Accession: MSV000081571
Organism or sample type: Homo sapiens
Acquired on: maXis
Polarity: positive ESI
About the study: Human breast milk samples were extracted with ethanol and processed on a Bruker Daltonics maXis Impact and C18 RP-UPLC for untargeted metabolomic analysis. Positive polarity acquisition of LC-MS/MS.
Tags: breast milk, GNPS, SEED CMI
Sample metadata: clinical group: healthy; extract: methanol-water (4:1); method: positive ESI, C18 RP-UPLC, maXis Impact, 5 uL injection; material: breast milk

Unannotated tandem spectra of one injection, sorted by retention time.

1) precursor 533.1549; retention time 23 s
381.0689 6
363.0987 6
363.0638 3
362.0958 100
354.0934 5
353.0915 30
344.0860 11
323.0835 4
321.0492 12
281.0707 25
279.0370 5
272.0654 37
263.0612 26
261.0268 8
251.0620 4
200.0426 27
191.0388 36
182.0338 14

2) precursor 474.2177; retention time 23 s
293.0331 2
221.0212 3
210.1106 2
163.0594 5
145.0493 10
134.1103 2
134.0536 3
133.9968 2
133.1060 13
133.0590 4
132.1019 100
132.0749 4
127.0395 6
109.0273 3
97.0294 3
91.0379 3
90.0550 2
86.0969 35

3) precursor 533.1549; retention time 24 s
363.0971 7
363.0581 4
362.0956 100
353.0904 43
344.0859 17
332.0862 4
323.0807 5
321.0491 13
281.0687 22
279.0378 12
272.0651 47
263.0597 26
261.0273 7
251.0594 5
242.0523 5
200.0442 16
191.0383 42
182.0337 17

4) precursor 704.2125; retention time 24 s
366.1087 6
365.1049 100
363.0999 3
362.0964 31
353.0911 6
343.1221 2
326.1190 1
325.1117 4
281.0702 3
272.0641 4
263.0595 1
204.0888 1
164.0639 1
163.0599 17
145.0488 5
127.0387 2
91.0386 1

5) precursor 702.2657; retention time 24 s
365.1061 16
363.0977 7
362.0967 100
353.0916 19
344.0854 3
343.1240 8
326.1137 3
325.1124 23
281.0700 7
272.0654 6
263.0591 3
200.0444 2
164.0631 4
163.0599 59
145.0488 21
127.0385 4
91.0384 2
85.0281 3

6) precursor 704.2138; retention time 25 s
366.1082 6
365.1053 100
363.0967 2
362.0966 32
353.0924 6
343.1245 2
325.1119 6
281.0699 2
272.0663 3
263.0597 2
204.0869 1
163.0596 13
145.0491 6
127.0387 2

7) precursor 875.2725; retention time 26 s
533.6614 6
533.1531 12
364.0934 2
363.1005 6
362.0968 100
353.0947 5
281.0704 1
272.0620 1

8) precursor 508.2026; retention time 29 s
365.1028 17
279.0502 2
182.0512 2
168.0898 2
167.0906 11
167.0626 2
166.1289 3
166.0859 82
163.0590 4
149.0612 4
145.0489 4
135.0803 2
131.0473 9
127.0392 3
121.0833 7
120.0806 100
107.0457 2
103.0531 3

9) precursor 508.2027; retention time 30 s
365.1049 15
347.0896 2
261.0263 3
237.0275 2
168.0620 2
167.0910 6
167.0582 4
166.0854 74
163.0600 2
149.1007 2
149.0600 3
145.0485 4
138.0541 2
131.0500 2
121.0841 7
120.0807 100
103.0554 4
91.0387 2

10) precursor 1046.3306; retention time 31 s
535.1450 1
534.6625 2
534.1546 6
533.6566 22
533.1531 49
366.1407 3
365.1063 27
364.0943 3
363.0995 8
362.0963 100
360.1496 3
353.0939 2
343.1231 6
326.1130 2
325.1143 10
164.0626 2
163.0590 8
145.0487 2

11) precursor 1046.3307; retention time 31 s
704.2023 1
534.6564 2
534.1574 7
533.6577 12
533.1550 39
366.1331 3
366.1062 2
365.1063 24
364.0925 2
363.1016 9
362.0963 100
360.1510 3
353.0970 2
343.1238 7
326.1186 1
325.1125 8
163.0602 7
145.0496 2

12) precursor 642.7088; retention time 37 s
364.0970 3
363.0988 8
362.0958 100
354.0858 2
353.0913 12
350.0863 2
344.0837 9
321.0481 2
301.0911 7
283.0731 2
281.0712 8
272.0636 16
263.0601 5
234.0597 2
200.0430 6
191.0401 3
182.0423 2
145.0516 2

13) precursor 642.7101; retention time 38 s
493.1413 4
381.0681 3
363.1015 12
362.0955 100
354.0971 6
353.0895 24
344.0793 7
332.0809 4
321.0464 5
301.0935 4
292.1023 4
281.0666 22
274.0947 4
272.0649 21
266.9284 3
263.0790 3
191.0365 7
182.0266 4

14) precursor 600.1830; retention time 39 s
600.1870 18
481.1400 26
480.1349 100
432.1290 10
381.0785 22
365.1034 25
354.1147 10
350.0748 11
300.0992 10
294.0904 15
277.1039 12
276.0765 46
263.0629 14
261.0211 12
258.1310 10
258.0721 19
236.0840 11
236.0560 11

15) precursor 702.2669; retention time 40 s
365.1079 17
363.0953 5
362.0966 100
353.0913 16
344.0807 2
343.1219 5
326.1206 3
325.1122 17
321.0559 3
281.0672 4
272.0674 6
191.0482 2
164.0647 3
163.0599 47
146.0556 3
145.0493 14
127.0387 5
91.0386 4

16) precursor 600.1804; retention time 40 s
600.1791 17
481.1389 31
480.1396 100
432.1153 8
381.0798 16
365.1003 14
350.0752 8
321.0557 10
294.0859 12
290.0235 6
279.0405 17
277.0786 6
276.1416 8
276.0746 18
261.0311 9
258.1146 9
258.0627 9
230.1364 7

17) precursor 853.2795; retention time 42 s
528.1937 3
513.1622 8
512.1683 26
511.1606 100
393.0999 3
366.1400 5
365.1088 16
363.0953 3
350.1418 4
321.0413 5
281.0808 3
205.0861 9
204.0851 28
186.0808 4
168.0645 4
163.0618 4
138.0540 8
126.0698 3

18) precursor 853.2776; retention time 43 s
619.1287 4
513.1788 5
512.1681 20
511.1625 100
509.1607 4
508.1476 5
480.1423 5
366.1366 9
365.0983 11
350.1390 5
348.0190 4
317.0363 4
204.0902 14
186.0717 5
184.0739 4
168.0867 4
168.0643 14
138.0529 9

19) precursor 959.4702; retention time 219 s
887.9133 5
858.7181 4
858.3965 13
825.8732 6
783.4016 4
762.8464 4
729.3556 6
663.3057 4
494.9267 4
385.2424 8
287.1790 22
286.1756 100
211.1442 22
189.1196 6
184.1494 4
183.1477 16
171.1198 5
143.1158 7

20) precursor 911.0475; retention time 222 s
873.6772 8
868.2133 6
855.0254 6
812.3945 6
725.3443 5
681.3165 5
316.1472 5
287.2005 7
287.1810 6
286.1754 100
261.1677 15
233.1641 19
219.1122 7
212.1465 19
211.1441 19
201.0916 5
183.1483 27
120.0827 5

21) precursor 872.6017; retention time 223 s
758.5386 7
428.2115 20
385.2582 9
374.1821 9
313.1811 12
287.1732 9
286.1746 100
244.0939 18
240.1312 8
211.1414 44
189.1262 19
186.0758 8
185.1255 11
183.1494 18
157.1320 35
155.0819 7
129.0983 8
86.0964 9

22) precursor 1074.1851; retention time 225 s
1074.1924 7
979.1294 10
940.4311 9
940.0657 5
893.7308 5
839.8633 5
727.2379 5
546.2427 6
485.2266 5
385.2358 5
372.8301 5
287.1807 19
286.1767 100
211.1454 12
204.0826 5
184.1540 11
183.1492 20
108.9469 5

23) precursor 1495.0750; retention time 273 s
1442.8197 22
1442.0591 27
1441.8153 38
1441.3086 31
1441.0586 31
1434.0458 25
552.3088 34
531.3172 39
501.3128 35
473.2517 20
453.2445 20
388.2234 21
322.1862 28
321.1799 100
293.1856 72
291.1697 46
263.1723 31
183.1491 28

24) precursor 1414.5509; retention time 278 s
1414.5626 65
1361.5074 16
1361.2661 18
863.4830 16
553.3141 17
552.3112 34
453.2422 47
423.2938 44
395.2991 24
354.1769 45
325.1875 17
311.2118 17
310.2114 100
226.1181 30
213.1597 39
211.1420 48
185.1660 48
183.1491 70

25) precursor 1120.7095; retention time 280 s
1038.0394 34
578.2909 33
566.3224 47
480.3118 38
473.2403 49
453.2449 48
437.2176 28
410.2395 69
340.1782 32
318.1397 42
245.1272 38
233.1276 48
226.1182 100
217.1321 30
211.1473 29
198.1220 40
183.1481 63
169.0953 32

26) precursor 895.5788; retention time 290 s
578.3081 27
566.3281 27
473.2380 40
437.2189 26
410.2337 24
367.2268 40
340.1635 66
324.2309 28
318.1441 29
269.1671 32
268.1653 37
245.1285 38
227.1174 29
226.1160 100
211.1432 54
183.1516 47
169.1336 28
136.0748 29

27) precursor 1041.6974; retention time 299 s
453.2421 29
436.2546 42
410.2378 22
366.1391 46
327.1685 19
324.2282 21
323.1686 33
245.1301 25
227.1185 20
226.1193 100
211.1427 81
204.0871 44
198.1214 23
183.1485 77
168.0644 36
138.0551 43
136.0763 23
110.0710 22

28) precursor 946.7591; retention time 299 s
624.3638 16
598.3018 21
453.2416 18
436.2546 23
366.1375 18
354.1799 26
339.2000 18
323.1707 24
226.1169 100
211.1451 83
198.1244 20
183.1487 59
168.0634 20
138.0553 41
136.0761 19
120.0825 19
115.0850 20
110.0710 28

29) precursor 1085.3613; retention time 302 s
624.3713 30
598.2972 18
511.2835 21
453.2422 22
436.2550 24
422.2369 16
354.1778 18
340.1664 17
323.1723 27
268.1646 19
245.1301 21
226.1187 100
211.1438 57
198.1249 16
197.1281 17
183.1494 50
136.0757 16
129.1017 16

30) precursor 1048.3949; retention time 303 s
533.3090 15
511.2842 15
480.3163 13
440.2580 13
436.2510 18
340.1623 16
323.1741 22
282.1815 13
268.1677 16
245.1280 19
227.1183 13
226.1178 100
212.1431 13
211.1433 30
198.1273 15
183.1492 38
169.1320 17
115.0852 17

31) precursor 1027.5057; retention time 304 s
598.2957 21
578.3027 16
511.2830 19
453.2444 14
436.2524 19
408.2662 14
339.2032 16
327.1730 19
323.1713 39
260.1083 14
226.1186 100
211.1449 41
198.1229 36
197.1261 15
183.1466 32
169.1344 18
136.0734 16
110.0701 25

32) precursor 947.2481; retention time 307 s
624.3708 14
566.3289 14
453.2483 14
436.2564 19
354.1775 34
339.2011 16
323.1689 19
318.1472 16
245.1287 18
233.1301 13
227.1210 18
226.1189 100
217.1335 13
211.1445 45
198.1245 19
183.1490 32
115.0862 23
110.0716 16

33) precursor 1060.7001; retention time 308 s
905.4926 18
598.2995 18
512.2874 20
511.2911 22
470.2484 18
367.2371 18
354.1778 27
339.2040 35
323.1772 21
282.1836 17
245.1287 21
226.1514 22
226.1183 100
211.1450 53
198.1278 24
183.1490 46
169.0935 19
138.0542 28

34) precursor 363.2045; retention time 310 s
345.1168 5
327.0407 5
269.9726 5
263.0107 5
255.1096 8
238.1090 6
237.1002 100
237.0607 6
235.0114 7
219.0932 19
217.9835 6
203.0673 5
201.0776 16
184.0746 5
183.0872 5
183.0654 12
155.0057 6
121.1013 5

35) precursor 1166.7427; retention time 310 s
1143.6495 27
1059.6179 47
946.5302 30
640.8768 29
640.3625 27
624.3720 43
598.3026 27
511.2885 36
507.2248 24
436.2515 48
327.1643 30
323.1713 38
309.1559 24
226.1219 100
211.1424 42
198.1245 30
197.1270 25
183.1495 48

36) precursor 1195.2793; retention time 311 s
1144.6520 30
1059.6316 26
970.0243 32
663.4227 27
624.3672 27
598.3040 27
511.2933 32
436.2545 52
399.2214 41
381.2139 62
371.2213 26
354.1770 28
323.1735 35
286.1418 66
268.1278 76
226.1184 100
211.1451 26
183.1479 39

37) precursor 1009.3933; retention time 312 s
578.3099 15
566.3212 9
493.2815 10
453.2453 10
436.2568 16
354.1738 10
342.1837 12
340.1603 11
327.1631 11
323.1713 19
309.1554 9
245.1257 13
226.1186 100
211.1446 18
198.1264 28
197.1262 12
183.1483 47
169.0958 9

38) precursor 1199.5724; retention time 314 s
1143.6622 23
1060.6077 19
598.3049 20
596.3790 20
511.2820 21
470.2523 22
436.2540 51
399.2189 21
354.1768 26
339.2059 21
323.1719 24
287.1429 19
286.1397 26
268.1279 19
226.1194 100
211.1443 34
183.1487 46
110.0722 19

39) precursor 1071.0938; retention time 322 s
625.3751 15
512.2859 18
511.2823 15
453.2455 17
436.2525 24
426.2390 15
327.1701 16
323.1678 30
318.1414 15
309.1509 27
226.1508 21
226.1169 100
211.1425 31
198.1215 20
183.1494 42
169.1336 35
136.0761 20
110.0725 15

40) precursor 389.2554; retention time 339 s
322.1603 13
321.1568 66
303.1471 59
283.1457 16
267.1629 15
265.1322 100
247.1213 79
229.1788 9
229.1115 56
223.0477 96
211.1005 28
189.0932 13
167.0223 76
149.0131 37
140.0653 11
131.0020 59
112.0285 20
81.0905 9

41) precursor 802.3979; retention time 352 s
767.3768 2
604.3275 4
586.3255 2
557.2984 3
556.3022 11
449.1190 2
431.1090 2
338.2766 25
337.2734 100
287.0728 2
268.0614 5
250.0508 6
221.0359 3
220.0374 34
170.0792 3
165.1254 2
110.0614 2
93.0698 3

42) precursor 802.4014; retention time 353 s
802.3981 2
766.3989 3
604.3290 3
587.3257 2
557.3071 4
556.3062 6
430.1089 2
339.2780 3
338.2803 15
337.2742 100
263.2396 3
250.0454 5
221.0356 4
220.0363 35
208.1291 2
188.0919 3
152.0739 3
121.1012 3

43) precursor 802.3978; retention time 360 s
766.3843 5
604.3310 7
586.3165 11
568.3008 8
558.3044 7
557.3096 19
556.3039 80
539.2955 7
538.2932 27
338.2796 15
337.2740 100
294.0732 8
220.0375 10
188.0918 9
170.0798 11
152.0681 12
140.0686 10
122.0596 7

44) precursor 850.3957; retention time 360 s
850.3897 11
848.3843 12
814.3751 10
652.3168 14
635.3192 8
634.3133 17
605.3033 25
604.3009 100
587.2940 11
586.2830 18
437.1898 10
386.2777 25
385.2717 86
350.1409 8
220.0372 13
188.0866 10
152.0729 15
140.0700 14

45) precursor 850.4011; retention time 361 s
848.3724 11
810.0130 8
652.3322 11
650.2960 11
607.3248 10
606.2969 10
605.3063 41
604.2981 100
586.2979 34
390.1425 8
386.2685 18
385.2752 65
220.0327 20
188.0889 14
170.0851 13
152.0701 19
140.0738 16
95.0568 8

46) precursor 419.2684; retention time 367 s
419.2672 1
401.2627 1
383.2448 1
335.1667 1
284.1442 1
283.1425 12
267.1318 4
266.1359 12
265.1320 100
265.0922 3
249.1215 1
248.1232 7
247.2696 2
247.1647 1
247.1217 60
229.1095 19
212.0987 1
211.1003 14

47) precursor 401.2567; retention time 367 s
359.0711 2
331.1653 2
323.2368 2
288.1538 2
283.1425 6
283.0699 2
266.1366 5
265.1324 100
249.1557 4
248.1255 5
247.1216 49
229.1121 16
229.0720 3
228.9124 2
211.0993 18
189.0312 2
149.0140 2
84.9606 3

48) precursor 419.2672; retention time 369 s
401.2560 4
283.2109 2
283.1420 7
267.1408 4
266.1346 4
265.1329 100
249.1221 3
248.1235 15
247.1218 61
230.1090 3
229.1109 25
212.1062 5
211.1419 2
211.0998 16
206.0041 2
133.0631 3
116.9865 2
110.9739 2

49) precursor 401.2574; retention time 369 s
283.1449 5
266.1368 10
265.1311 100
259.0860 5
252.1254 6
251.0643 5
249.1578 13
248.1296 7
247.1219 65
246.9919 8
229.1119 32
211.1015 15
207.1140 5
187.9776 6
187.0276 5
184.9924 6
169.0137 5
158.9269 5

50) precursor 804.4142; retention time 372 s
804.4080 4
777.4225 3
588.3403 4
558.3185 11
466.1295 6
448.1188 3
368.1552 4
341.2894 6
340.2912 23
339.2890 100
337.2726 4
270.0732 3
268.0559 6
250.0467 5
226.1448 3
220.0369 20
188.0968 5
152.0719 5

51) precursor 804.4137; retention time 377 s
804.4201 11
768.4039 5
624.3453 5
606.3344 6
589.3345 8
588.3408 8
560.3296 6
559.3176 26
558.3168 78
541.3112 7
540.3063 16
448.1310 4
340.2934 25
339.2901 100
337.2768 7
220.0351 25
188.0934 12
152.0684 27

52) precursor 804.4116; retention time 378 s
804.4179 9
769.3923 6
768.3920 6
606.3365 10
588.3256 14
560.3177 4
559.3195 26
558.3173 87
541.3087 5
540.3074 17
480.3040 6
340.2923 16
339.2879 100
220.0378 15
170.0814 4
152.0699 12
140.0678 5
122.0586 5

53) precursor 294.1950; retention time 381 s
277.1619 6
276.1570 13
275.1531 100
257.1421 14
239.1312 21
229.0745 6
223.0512 38
221.1122 7
185.0376 8
167.0218 26
165.1573 6
153.0043 8
150.0172 12
149.0135 39
131.0007 40
112.0285 15
109.1011 19
84.0148 6

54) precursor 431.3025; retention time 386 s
350.1932 8
349.1899 48
332.1798 12
331.1790 47
313.1690 7
294.1956 36
293.1624 26
275.1544 57
257.1429 20
239.1310 22
223.0485 100
205.0355 7
203.1122 15
167.0222 32
149.0126 19
131.0022 26
112.0279 28
95.0864 9

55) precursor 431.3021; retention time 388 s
350.1911 14
349.1899 86
332.1816 15
331.1785 81
294.6963 14
294.1945 42
293.1643 48
275.1528 95
257.2131 18
257.1423 28
239.1303 24
223.0491 100
203.1107 48
183.1724 14
167.0228 56
149.0118 42
131.0015 48
112.0283 24

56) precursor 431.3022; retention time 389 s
350.1910 12
349.1900 66
332.1803 8
331.1798 51
294.6974 9
294.1955 27
293.1645 32
276.1546 10
275.1531 88
257.2115 14
257.1425 28
239.1312 22
223.0482 100
203.1122 27
167.0223 53
149.0123 36
131.0007 38
112.0275 14

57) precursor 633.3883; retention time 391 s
531.3555 11
513.3505 11
378.1864 9
377.1873 27
360.1707 7
359.1743 47
349.1857 13
331.1795 45
313.1674 17
311.1753 9
296.1033 6
294.1621 9
293.1671 53
276.1578 21
275.1531 100
258.1494 16
257.1436 34
239.1322 10

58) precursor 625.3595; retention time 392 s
623.0322 25
622.0293 100
541.0127 4
540.0081 16
513.3439 7
477.9899 6
455.9915 4
415.9742 3
393.9676 6
349.1909 7
331.9528 4
331.1814 15
313.1688 9
311.1727 3
293.1655 16
276.1583 6
275.1524 30
257.1437 9

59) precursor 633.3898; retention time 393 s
513.3442 22
405.2086 8
377.1810 41
372.1612 6
360.1766 14
359.1734 60
341.1619 6
331.1829 34
313.1685 23
301.1677 9
294.1649 6
293.1633 56
276.1508 10
275.1520 100
257.2071 6
257.1409 26
239.1297 14
167.0234 7

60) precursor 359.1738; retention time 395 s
357.2627 19
319.1907 6
317.1698 6
311.1788 6
294.1791 6
293.1632 42
277.1637 9
276.1588 23
275.1523 100
258.1412 8
258.0029 6
257.1426 19
239.1317 15
209.0210 6
167.0195 14
147.9706 6
123.1151 6
109.1037 11
